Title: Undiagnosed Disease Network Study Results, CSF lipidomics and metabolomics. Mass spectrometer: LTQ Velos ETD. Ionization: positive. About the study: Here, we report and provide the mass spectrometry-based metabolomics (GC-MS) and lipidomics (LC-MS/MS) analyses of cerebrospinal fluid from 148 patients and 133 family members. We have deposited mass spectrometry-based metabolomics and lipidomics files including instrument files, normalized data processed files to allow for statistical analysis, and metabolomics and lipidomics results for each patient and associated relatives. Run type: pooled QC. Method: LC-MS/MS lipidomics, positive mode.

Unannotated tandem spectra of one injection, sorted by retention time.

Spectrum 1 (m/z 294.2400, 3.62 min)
156.1654/16
161.1042/11
168.1342/17
170.1035/62
175.2148/11
179.1437/11
182.1475/15
184.1683/38
196.1816/17
198.1935/14
210.1951/19
241.1990/41
259.2251/119
276.2819/292
277.2055/1000

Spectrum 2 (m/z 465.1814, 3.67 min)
331.1186/40
369.1633/11
377.0640/27
387.1540/648
409.0566/509
409.7777/17
433.1312/1000
433.8750/24
447.2858/28

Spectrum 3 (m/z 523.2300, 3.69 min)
127.0700/198
143.8301/168
152.1011/202
165.0029/193
193.8953/184
210.1118/283
256.9266/198
321.1580/204
334.2368/427
336.2529/464
387.1960/554
430.3307/230
433.1523/446
439.4983/203
465.1809/1000

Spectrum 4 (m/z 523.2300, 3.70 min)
277.1679/27
279.2825/32
294.2850/29
309.2670/29
334.2485/66
335.2877/29
336.3013/41
337.2350/41
350.2441/47
351.2586/30
363.0865/25
364.3650/26
379.2830/26
393.1489/55
395.2821/34
405.1743/39
421.2931/31
433.2272/38
435.0997/54
447.3534/686
449.3252/44
458.8778/71
460.2390/25
461.2348/52
462.3453/51
463.2051/199
465.2406/1000
477.3857/25
479.2170/82
485.3310/31
487.3186/71
488.4431/31
491.3791/85
504.3497/120
505.2979/463
506.2775/139

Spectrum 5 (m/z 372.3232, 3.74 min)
124.0059/25
220.1322/31
231.8142/24
312.9286/25
316.2267/35
334.2366/1000
336.2520/232
354.2071/103

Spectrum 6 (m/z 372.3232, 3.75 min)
155.9958/12
170.1761/16
177.1407/17
178.1056/12
183.2351/12
186.1185/11
189.1965/20
206.1610/24
208.2205/10
226.1310/16
234.2157/24
238.1854/28
239.1754/16
240.1321/12
241.0919/13
256.2218/18
259.1738/21
269.2184/11
270.1084/29
276.2465/64
277.1846/11
293.2024/21
296.3093/34
308.1884/30
312.1760/40
313.0443/17
314.3665/22
315.1277/11
326.2813/12
329.2165/24
334.2618/1000
336.1686/352
337.0383/89
340.1487/37
354.1847/222
355.1609/244

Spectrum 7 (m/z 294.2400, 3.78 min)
165.1841/13
168.1839/15
170.1140/69
182.1725/25
210.2325/25
241.2281/28
258.2067/11
259.2422/104
276.3139/222
277.2314/1000

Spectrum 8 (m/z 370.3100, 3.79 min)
220.1924/15
292.3047/12
310.3030/42
312.2256/49
316.2638/31
332.2540/86
334.2352/1000
335.1486/23
338.3394/15
352.2186/100
353.2050/33
370.3097/152

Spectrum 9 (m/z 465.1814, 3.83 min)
331.1325/39
369.2090/10
377.1027/28
387.2012/637
387.8255/16
408.3281/25
409.1280/343
433.1311/1000
433.8080/24
447.2955/15

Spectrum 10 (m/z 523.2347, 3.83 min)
226.1406/15
237.2665/15
267.1696/16
279.2223/34
294.3116/28
307.2227/15
320.3471/21
323.0989/20
333.3113/22
334.2774/27
336.2678/16
350.1900/44
354.8030/36
365.2773/18
377.3050/15
391.2779/18
409.2651/20
423.3816/24
435.4579/28
438.2382/17
446.0143/28
447.3613/87
461.3061/20
463.2117/120
465.1763/1000
477.2900/37
479.2981/38
480.2792/29
487.3358/65
490.8178/17
504.3793/26
505.3922/256
506.3112/106
512.1672/19
514.9848/99
517.3344/30

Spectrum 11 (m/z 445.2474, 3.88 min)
106.0470/126
110.0093/109
198.1291/145
201.1985/129
271.2065/508
313.1627/263
330.9487/124
334.9382/148
391.6571/144
445.2484/1000

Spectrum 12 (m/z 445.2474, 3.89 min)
195.1922/59
237.1423/46
239.0821/69
271.2166/301
295.1833/49
297.1304/52
306.2625/48
311.0669/55
312.2205/54
313.2503/50
334.6957/50
344.3834/69
354.2758/119
355.2627/151
357.1650/140
363.2313/44
384.3564/106
385.1057/251
386.2228/91
387.2523/108
388.0269/46
389.1992/77
399.2650/133
400.9747/109
404.1469/46
408.4951/77
409.3300/168
410.1946/96
412.2567/55
413.2797/133
415.3499/54
426.0373/152
427.2570/1000
428.2743/691
429.0714/512
436.8093/136

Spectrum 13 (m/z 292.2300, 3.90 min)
137.1352/11
142.1074/14
149.0945/13
151.1211/26
152.1600/11
156.1083/61
159.0913/34
163.1627/24
166.1410/20
168.2102/24
170.1467/53
177.1296/25
179.2067/12
180.2209/22
182.1417/18
184.1508/45
191.1526/19
194.1752/37
208.1690/26
215.1945/21
222.2411/16
234.2311/12
236.1249/16
239.2135/90
247.2683/12
256.2711/11
257.2212/259
274.2874/346
275.2212/1000

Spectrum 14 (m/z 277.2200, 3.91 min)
109.1034/63
133.0641/60
135.0948/71
137.0822/76
139.1046/43
149.1595/140
151.1002/98
155.1301/54
159.1744/37
161.0856/85
162.1464/48
163.1793/77
165.1348/606
171.0373/40
173.0537/35
175.2191/77
176.2105/67
177.1843/35
179.1339/669
181.1293/51
189.1207/42
193.1284/160
203.1194/35
207.1077/144
217.1613/60
218.2202/50
219.1576/65
221.1084/64
231.1916/160
232.2542/34
235.2089/39
241.2225/245
242.2192/253
249.2195/112
259.2061/895
260.1793/1000

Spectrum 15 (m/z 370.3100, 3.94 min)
194.1163/11
206.1163/28
208.1319/17
220.1318/25
222.1471/22
234.1471/14
316.2260/28
332.2211/174
334.2368/1000

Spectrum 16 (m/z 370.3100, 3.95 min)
194.1537/12
220.1606/12
310.2292/15
312.3286/29
316.2629/14
332.2496/139
334.2968/1000
335.2820/23
352.2715/43
353.2128/50

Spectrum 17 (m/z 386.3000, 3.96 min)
194.2126/24
208.2012/11
230.0154/11
326.3276/35
327.1794/12
328.3084/21
330.3167/30
331.1014/1000
332.1552/22
348.3895/23
350.2325/270
351.1515/32
354.3208/27
368.1053/104
369.1949/95

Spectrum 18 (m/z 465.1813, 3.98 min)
331.1262/41
377.0893/25
387.1943/668
409.0851/440
433.1414/1000
433.7831/29
447.3612/10

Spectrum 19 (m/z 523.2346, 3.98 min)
137.1348/13
170.1644/15
226.1521/17
239.2164/19
291.2580/14
295.1865/13
309.1457/21
314.1594/19
323.1146/27
334.2782/37
335.3070/34
351.1564/32
363.2494/20
364.2606/14
365.3528/17
394.2552/29
433.2281/19
435.3035/57
437.1643/23
438.3006/25
447.2334/55
457.2673/16
462.6690/17
463.3524/121
465.1332/1000
465.8770/56
472.2215/17
473.4333/22
479.2305/23
487.3419/50
490.2269/38
491.5009/26
505.2488/210
506.3238/196
514.8517/21
517.4358/29

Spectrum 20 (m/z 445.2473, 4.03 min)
118.0951/35
123.1367/31
137.1813/23
253.2625/32
265.3144/23
269.1892/50
275.2184/24
283.0247/34
287.2306/44
292.1946/41
294.1570/48
301.2256/40
313.1237/55
318.1794/29
329.1880/43
339.2753/23
354.2792/85
355.3929/131
358.1564/34
368.1546/51
371.3567/36
384.4031/47
385.3510/140
387.3537/68
388.3775/24
389.3290/26
399.2982/30
400.3898/26
408.6544/72
409.3179/36
413.3166/71
414.8884/39
427.2130/569
428.3251/1000
429.1833/289
436.7461/119

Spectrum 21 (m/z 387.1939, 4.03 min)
101.0598/19
175.0159/104
176.0195/55
180.1002/21
194.1141/16
210.1114/19
224.1263/11
228.0517/10
231.0789/43
232.0825/53
275.0692/43
276.0723/68
331.1316/284
332.1350/1000
334.2061/20
350.2325/32
352.2470/612

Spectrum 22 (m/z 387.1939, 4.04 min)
331.2069/427
332.1310/1000
333.0183/10
352.2401/102
371.2631/22

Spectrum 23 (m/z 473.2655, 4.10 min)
102.1136/101
103.1236/68
123.1376/50
184.1100/60
313.2668/136
341.2314/62
353.1515/105
361.1524/60
371.3877/55
372.3421/242
373.4299/53
385.2155/124
387.8747/47
409.3630/213
410.3484/114
411.1439/77
412.2473/51
413.2888/194
414.0905/49
415.1957/154
420.5052/64
425.4327/476
426.3293/75
427.2747/60
429.2116/49
430.5120/48
431.3098/65
436.2609/91
437.3416/140
438.3314/71
441.2012/111
454.3654/137
455.3106/646
456.4154/192
464.8067/73
467.4711/1000

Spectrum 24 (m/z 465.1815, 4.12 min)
331.1586/37
377.1133/24
387.2298/628
408.2976/22
409.1465/370
433.2014/1000

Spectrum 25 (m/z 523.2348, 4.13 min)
120.0955/13
277.1343/25
278.0026/17
294.3108/25
309.0974/10
312.3782/15
319.1347/18
325.1178/11
369.1526/17
393.1965/15
409.3543/20
423.1093/35
447.3417/36
460.4839/11
463.1283/54
465.1732/1000
465.9727/18
471.2024/11
487.5065/25
491.4773/13
504.6794/18
505.4706/113
506.3567/35
514.0383/14

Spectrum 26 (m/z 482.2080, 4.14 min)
294.2486/16
422.2209/21
423.2160/17
424.3142/24
425.1284/16
426.1577/20
446.3062/10
463.3557/25
464.2818/136
465.1727/1000
466.2349/11

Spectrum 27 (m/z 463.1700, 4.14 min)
147.1175/14
177.0319/13
275.0091/141
351.0406/215
407.1036/1000
463.1663/306

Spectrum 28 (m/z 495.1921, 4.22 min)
195.0537/15
313.1481/14
369.2298/126
383.0932/11
439.1565/1000
439.8633/36
477.3244/12

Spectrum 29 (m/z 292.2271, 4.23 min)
131.1152/12
137.1378/12
139.0476/11
142.1299/12
149.1243/22
151.1073/15
152.1330/11
156.1137/70
159.1373/33
163.1286/29
166.1141/49
170.1075/64
173.1206/23
177.0494/22
180.1469/21
184.1257/17
191.1452/21
194.1526/28
196.1378/23
208.2122/30
215.1512/28
220.2493/12
222.1323/14
229.2291/20
236.2120/11
239.1675/70
257.1846/251
274.2120/376
275.1888/1000

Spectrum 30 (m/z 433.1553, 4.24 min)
147.0294/18
244.9964/15
321.0260/179
347.0588/43
377.0586/1000
377.7140/28
387.2166/29
388.2155/36
396.2935/19
397.3381/14
414.3097/23
415.2859/21
